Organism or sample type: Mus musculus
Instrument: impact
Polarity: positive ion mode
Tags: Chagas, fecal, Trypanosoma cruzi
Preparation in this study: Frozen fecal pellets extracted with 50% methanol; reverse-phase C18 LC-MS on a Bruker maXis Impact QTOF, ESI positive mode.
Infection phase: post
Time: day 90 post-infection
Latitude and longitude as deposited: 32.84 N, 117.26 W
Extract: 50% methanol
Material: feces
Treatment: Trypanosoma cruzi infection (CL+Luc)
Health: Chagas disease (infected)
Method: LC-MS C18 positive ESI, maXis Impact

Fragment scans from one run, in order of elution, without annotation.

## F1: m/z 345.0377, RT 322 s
m/z (Th)	299.0330	241.0467	240.2345	258.0052	345.0388	300.0356	242.0504	241.2404	183.1746	121.1069
rel. int.	1.00	0.83	0.47	0.46	0.43	0.18	0.14	0.12	0.07	0.07

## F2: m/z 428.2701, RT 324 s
m/z (Th)	355.2647	373.2757	356.2677	85.0334	287.2232	247.1726	147.1211	159.1202	161.1362	411.2218
rel. int.	1.00	0.27	0.26	0.25	0.19	0.11	0.11	0.10	0.09	0.09

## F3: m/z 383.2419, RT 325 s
m/z (Th)	383.2421	363.3031	346.2764	350.3072	275.2031	163.0793	151.0794	367.3327	292.2306	347.2794
rel. int.	1.00	0.45	0.43	0.41	0.28	0.26	0.23	0.21	0.15	0.13

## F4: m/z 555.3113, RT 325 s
m/z (Th)	555.3109	85.0337	333.2094	144.1061	130.0905	189.1671	274.1130	131.0750	122.0312	119.0895
rel. int.	1.00	0.25	0.21	0.11	0.10	0.08	0.07	0.06	0.06	0.05

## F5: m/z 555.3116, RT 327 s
m/z (Th)	555.3101	131.0741	455.3132	277.0910	333.2077	85.0344	166.0896	103.0801	144.1057	130.0912
rel. int.	1.00	0.77	0.32	0.21	0.17	0.17	0.14	0.14	0.12	0.11

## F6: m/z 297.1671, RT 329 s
m/z (Th)	123.0482	174.0956	203.1152	154.0792	232.1348	191.0625	163.0804	134.0632	261.1582	153.0724
rel. int.	1.00	0.55	0.51	0.36	0.21	0.15	0.12	0.11	0.11	0.11

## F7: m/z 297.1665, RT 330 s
m/z (Th)	123.0484	203.1149	174.0947	232.1351	154.0793	137.0647	191.0636	209.0717	163.0801	153.0704
rel. int.	1.00	0.42	0.29	0.18	0.17	0.10	0.09	0.09	0.09	0.09

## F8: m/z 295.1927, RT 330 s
m/z (Th)	123.0483	174.0950	203.1146	154.0790	232.1357	163.0811	133.0200	133.0547	95.0910	249.1052
rel. int.	1.00	0.26	0.17	0.17	0.09	0.08	0.08	0.07	0.07	0.07

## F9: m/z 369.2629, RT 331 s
m/z (Th)	369.2634	355.2631	147.1212	133.1050	159.1212	367.2451	157.1044	173.1368	81.0754	161.1381
rel. int.	1.00	0.14	0.09	0.08	0.08	0.07	0.06	0.06	0.06	0.06

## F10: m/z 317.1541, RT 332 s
m/z (Th)	180.1052	240.0567	258.0674	242.0736	222.0476	224.0630	206.0496	149.0994	81.0746	124.0789
rel. int.	1.00	0.33	0.25	0.25	0.23	0.17	0.15	0.11	0.10	0.09

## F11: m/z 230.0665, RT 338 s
m/z (Th)	230.0666	202.0354	169.0562	158.0638	130.0332	174.0408	184.0246	156.0833	203.0365	184.0794
rel. int.	1.00	0.83	0.38	0.30	0.16	0.13	0.07	0.07	0.07	0.07

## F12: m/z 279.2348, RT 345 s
m/z (Th)	225.1361	95.0903	177.0895	81.0753	197.1044	147.1214	170.0816	271.1243	93.0741	161.1379
rel. int.	1.00	0.62	0.51	0.46	0.40	0.38	0.35	0.35	0.33	0.32

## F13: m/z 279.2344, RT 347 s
m/z (Th)	225.1360	177.0889	147.1207	95.0902	197.1066	271.1251	109.1067	119.0899	93.0748	170.0820
rel. int.	1.00	0.42	0.37	0.35	0.30	0.30	0.28	0.28	0.28	0.26

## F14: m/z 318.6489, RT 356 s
m/z (Th)	282.0313	264.0216	222.0105	256.0515	238.0396	220.0311	202.0211	203.9998	210.0483	246.0098
rel. int.	1.00	0.47	0.31	0.28	0.27	0.24	0.19	0.17	0.15	0.15

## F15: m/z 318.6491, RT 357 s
m/z (Th)	282.0318	264.0205	238.0424	222.0105	256.0518	246.0115	204.0009	202.0207	254.0373	300.0422
rel. int.	1.00	0.47	0.34	0.27	0.27	0.23	0.23	0.18	0.18	0.17

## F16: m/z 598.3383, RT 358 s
m/z (Th)	162.0589	208.0639	355.2651	190.0534	146.0641	356.2694	209.0671	163.0623	191.0565	147.0678
rel. int.	1.00	0.94	0.80	0.69	0.56	0.26	0.14	0.11	0.08	0.07

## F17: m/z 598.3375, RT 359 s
m/z (Th)	162.0589	208.0637	355.2653	190.0535	146.0640	356.2690	209.0669	163.0630	191.0560	245.1573
rel. int.	1.00	0.81	0.71	0.59	0.31	0.21	0.11	0.10	0.07	0.04

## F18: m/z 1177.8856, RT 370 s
m/z (Th)	357.2809	358.2842	375.2913	785.5930	786.5967	376.2949	339.2702
rel. int.	1.00	0.26	0.19	0.15	0.08	0.05	0.05

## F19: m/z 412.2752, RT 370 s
m/z (Th)	357.2803	358.2836	135.1206	149.1361	161.1366	133.1059	215.1817	147.1213	247.1716	261.1874
rel. int.	1.00	0.21	0.16	0.13	0.13	0.12	0.11	0.11	0.10	0.10

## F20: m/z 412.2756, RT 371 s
m/z (Th)	357.2811	358.2838	147.1208	135.1211	247.1715	161.1366	133.1057	149.1362	215.1823	163.1533
rel. int.	1.00	0.24	0.17	0.14	0.14	0.14	0.13	0.12	0.11	0.10

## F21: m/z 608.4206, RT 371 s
m/z (Th)	357.2807	449.2591	358.2844	447.2435	467.2688	431.2483	450.2635	429.2326	465.2527	448.2472
rel. int.	1.00	0.38	0.29	0.25	0.18	0.16	0.11	0.06	0.06	0.05

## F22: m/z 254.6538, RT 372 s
m/z (Th)	225.1353	107.0895	170.0810	105.0749	217.0775	109.1065	93.0758	95.0899	130.0514	91.0594
rel. int.	1.00	0.95	0.78	0.75	0.74	0.70	0.64	0.61	0.59	0.58

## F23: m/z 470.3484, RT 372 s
m/z (Th)	470.3481	85.0336	277.2182	135.1196	121.1060	379.2492	144.1062	278.2205	149.1364	109.1050
rel. int.	1.00	0.33	0.28	0.14	0.13	0.12	0.09	0.08	0.08	0.08

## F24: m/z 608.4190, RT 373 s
m/z (Th)	357.2802	449.2581	358.2835	467.2679	431.2474	447.2411	450.2642	215.1823	429.2328	432.2504
rel. int.	1.00	0.40	0.29	0.18	0.17	0.17	0.12	0.06	0.05	0.05

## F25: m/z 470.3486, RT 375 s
m/z (Th)	470.3478	85.0346	277.2189	449.2624	135.1202	278.2188	431.2488	447.2404	133.1046	468.2751
rel. int.	1.00	0.43	0.29	0.21	0.21	0.14	0.13	0.12	0.12	0.11

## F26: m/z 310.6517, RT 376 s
m/z (Th)	266.0367	248.0260	238.0422	220.0311	240.0575	230.0167	222.0476	123.0483	204.0368	202.0224
rel. int.	1.00	0.53	0.31	0.26	0.26	0.25	0.21	0.21	0.18	0.17

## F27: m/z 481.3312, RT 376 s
m/z (Th)	481.3315	397.2727	437.2675	306.2812	450.2616	184.0754	432.2500	191.1098	479.2790	398.2762
rel. int.	1.00	0.08	0.07	0.05	0.05	0.04	0.03	0.03	0.03	0.03

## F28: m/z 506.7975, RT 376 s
m/z (Th)	355.2658	266.0358	248.0263	357.2803	449.2610	447.2453	230.0168	356.2690	284.0469	358.2842
rel. int.	1.00	0.83	0.65	0.65	0.31	0.30	0.29	0.25	0.24	0.20

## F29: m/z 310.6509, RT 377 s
m/z (Th)	266.0358	248.0262	238.0415	220.0308	230.0146	202.0212	240.0576	222.0471	204.0367	186.0253
rel. int.	1.00	0.51	0.37	0.31	0.24	0.23	0.21	0.19	0.17	0.17

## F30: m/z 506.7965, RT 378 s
m/z (Th)	355.2646	266.0356	357.2793	248.0256	356.2701	449.2582	447.2426	431.2489	429.2319	465.2512
rel. int.	1.00	0.94	0.49	0.44	0.29	0.26	0.26	0.18	0.18	0.15

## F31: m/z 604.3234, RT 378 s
m/z (Th)	214.0508	604.3242	413.2667	414.2703	215.0533	357.2774	192.0690	355.2628	449.2586	431.2783
rel. int.	1.00	0.81	0.35	0.13	0.11	0.08	0.07	0.06	0.04	0.04

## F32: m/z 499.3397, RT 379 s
m/z (Th)	499.3398	497.3201	497.8024	461.2922	333.2419	479.3130	461.7917
rel. int.	1.00	0.34	0.06	0.05	0.04	0.03	0.02

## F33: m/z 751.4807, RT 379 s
m/z (Th)	751.4810	679.4623	680.4680	137.0632	681.4622	131.0747	361.2370
rel. int.	1.00	0.06	0.02	0.02	0.01	0.01	0.01

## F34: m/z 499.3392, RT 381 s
m/z (Th)	499.3410	497.3140	497.8054	461.2940	461.7940	333.2422	357.2812	496.3045	397.2608	433.2795
rel. int.	1.00	0.87	0.33	0.17	0.11	0.06	0.04	0.04	0.04	0.04

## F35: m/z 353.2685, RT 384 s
m/z (Th)	353.2682	179.0367	161.1362	135.1199	215.1829	107.0902	133.1048	149.1365	95.0904	121.1051
rel. int.	1.00	0.83	0.42	0.41	0.38	0.33	0.33	0.32	0.30	0.26

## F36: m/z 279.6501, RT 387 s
m/z (Th)	184.0774	104.1115	198.9705	216.9818	125.0049	136.9352	154.9457	112.9951	180.9608	131.0056
rel. int.	1.00	0.51	0.29	0.29	0.28	0.27	0.27	0.25	0.23	0.20

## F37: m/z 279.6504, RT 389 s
m/z (Th)	184.0767	104.1120	136.9366	125.0039	180.9601	198.9718	154.9452	86.1025	216.9814	112.9954
rel. int.	1.00	0.57	0.35	0.34	0.29	0.29	0.24	0.24	0.24	0.22

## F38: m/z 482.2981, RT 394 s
m/z (Th)	482.2977	446.2870	131.0744	149.1006	446.7914	201.1003	447.2914	230.1218	189.1295	308.2992
rel. int.	1.00	0.25	0.15	0.14	0.09	0.07	0.07	0.05	0.05	0.04

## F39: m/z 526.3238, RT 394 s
m/z (Th)	526.3252	490.3149	490.8168	131.0753	165.0937	491.3189	230.1199	103.0793	201.1002	194.1117
rel. int.	1.00	0.31	0.24	0.14	0.10	0.09	0.05	0.05	0.03	0.02

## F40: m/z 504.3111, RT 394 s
m/z (Th)	504.3116	468.3021	468.8006	501.3549	502.3607	131.0746	469.3025	201.0979	259.1419	184.0756
rel. int.	1.00	0.34	0.28	0.15	0.12	0.08	0.07	0.06	0.06	0.04

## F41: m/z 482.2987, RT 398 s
m/z (Th)	482.2973	446.2880	308.2969	333.2420	339.2872	165.0953	397.2754	149.1010	446.7880	479.2774
rel. int.	1.00	0.10	0.08	0.07	0.06	0.06	0.06	0.06	0.05	0.04

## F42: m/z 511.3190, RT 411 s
m/z (Th)	511.3189	475.3093	475.8119	184.0777	509.2954	476.3167	117.0966	131.0747	482.3169	201.0998
rel. int.	1.00	0.15	0.06	0.05	0.04	0.04	0.04	0.03	0.03	0.02

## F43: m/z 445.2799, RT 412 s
m/z (Th)	445.2792	149.0997	409.2672	189.1317	409.7710	230.1198	425.3389	201.1008	181.0843	202.1077
rel. int.	1.00	0.39	0.22	0.20	0.20	0.14	0.13	0.11	0.09	0.09

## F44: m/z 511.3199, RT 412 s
m/z (Th)	511.3172	475.3094	475.8107	184.0792	509.3021	117.0948	355.2217	303.1431	482.3107	337.2003
rel. int.	1.00	0.09	0.05	0.04	0.04	0.03	0.02	0.02	0.02	0.02

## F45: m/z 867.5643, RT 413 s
m/z (Th)	867.5654	795.5461	131.0745	796.5486
rel. int.	1.00	0.02	0.02	0.01

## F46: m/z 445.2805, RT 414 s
m/z (Th)	445.2803	149.1002	189.1308	201.1009	409.2698	230.1208	147.1229	159.1220	166.0883	120.0848
rel. int.	1.00	0.29	0.23	0.17	0.14	0.13	0.12	0.11	0.11	0.11

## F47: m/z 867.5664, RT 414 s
m/z (Th)	867.5657	131.0748	795.5463	796.5507	421.2382	132.0782
rel. int.	1.00	0.03	0.02	0.01	0.01	0.01

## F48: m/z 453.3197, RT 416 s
m/z (Th)	115.0397	137.0627	165.0942	135.1209	447.2543	123.1248	175.1135	95.0914	450.3520	107.0888
rel. int.	1.00	0.44	0.36	0.28	0.25	0.25	0.25	0.25	0.25	0.24

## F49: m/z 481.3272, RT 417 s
m/z (Th)	481.3291	317.2468	187.0407	318.2486	293.2730	104.1122	124.0789	224.0962	479.3124	339.2905
rel. int.	1.00	0.26	0.09	0.07	0.05	0.05	0.03	0.02	0.02	0.02

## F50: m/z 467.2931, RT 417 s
m/z (Th)	467.2932	465.2968	149.0996	189.1284	427.2818	438.2995	292.2946	175.1132	147.1204	159.1201
rel. int.	1.00	0.20	0.14	0.12	0.10	0.08	0.07	0.05	0.04	0.04

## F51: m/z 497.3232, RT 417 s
m/z (Th)	497.3242	184.0771	495.3481	495.3084	258.1207	179.0771	104.1112	107.0887	124.0443	431.2361
rel. int.	1.00	0.21	0.11	0.08	0.05	0.03	0.03	0.03	0.03	0.02

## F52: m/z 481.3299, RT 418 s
m/z (Th)	481.3293	317.2441	224.0952	187.0407	184.0745	104.1108	293.2733	124.0800	315.2322	236.0961
rel. int.	1.00	0.07	0.03	0.03	0.02	0.02	0.02	0.02	0.01	0.01

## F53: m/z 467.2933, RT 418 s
m/z (Th)	467.2926	465.2979	149.0979	189.1277	149.1384	331.1766	292.3065	194.0957	226.1417	429.2934
rel. int.	1.00	0.21	0.20	0.10	0.06	0.06	0.05	0.05	0.04	0.04

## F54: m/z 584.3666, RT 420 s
m/z (Th)	584.3663	548.3547	548.8571	131.0744	549.3577	201.1014	103.0799	117.0961	519.3317	549.8633
rel. int.	1.00	0.29	0.19	0.13	0.07	0.03	0.03	0.03	0.02	0.02

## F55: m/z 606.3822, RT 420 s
m/z (Th)	606.3796	570.3695	131.0738	570.8694	571.3755	103.0802	259.1412	142.9436	230.1169	201.0986
rel. int.	1.00	0.18	0.18	0.13	0.06	0.04	0.03	0.03	0.02	0.02

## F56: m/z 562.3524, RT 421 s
m/z (Th)	562.3522	526.3442	526.8449	131.0749	527.3463	230.1199	103.0807	201.1017	509.3140	527.8439
rel. int.	1.00	0.28	0.20	0.17	0.07	0.04	0.03	0.03	0.03	0.02

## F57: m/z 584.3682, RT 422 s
m/z (Th)	584.3659	548.3561	131.0748	548.8556	549.3591	201.0986	117.0946	103.0775	259.1411	132.0783
rel. int.	1.00	0.24	0.13	0.12	0.05	0.04	0.02	0.02	0.02	0.02

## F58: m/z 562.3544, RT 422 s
m/z (Th)	562.3540	526.3425	526.8451	131.0744	527.3455	201.1007	103.0797	117.0960	230.1219	509.3156
rel. int.	1.00	0.28	0.18	0.15	0.05	0.04	0.04	0.03	0.03	0.02

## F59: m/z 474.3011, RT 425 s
m/z (Th)	474.3018	438.2912	438.7939	131.0761	439.2945	259.1418	201.0976	81.0766	288.1614	451.2728
rel. int.	1.00	0.39	0.23	0.07	0.05	0.05	0.04	0.04	0.03	0.03

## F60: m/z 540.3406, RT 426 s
m/z (Th)	540.3405	504.3282	131.0749	504.8316	117.0951	175.1381	511.3334	477.2694	505.3395	361.1820
rel. int.	1.00	0.05	0.04	0.03	0.03	0.02	0.02	0.02	0.02	0.02
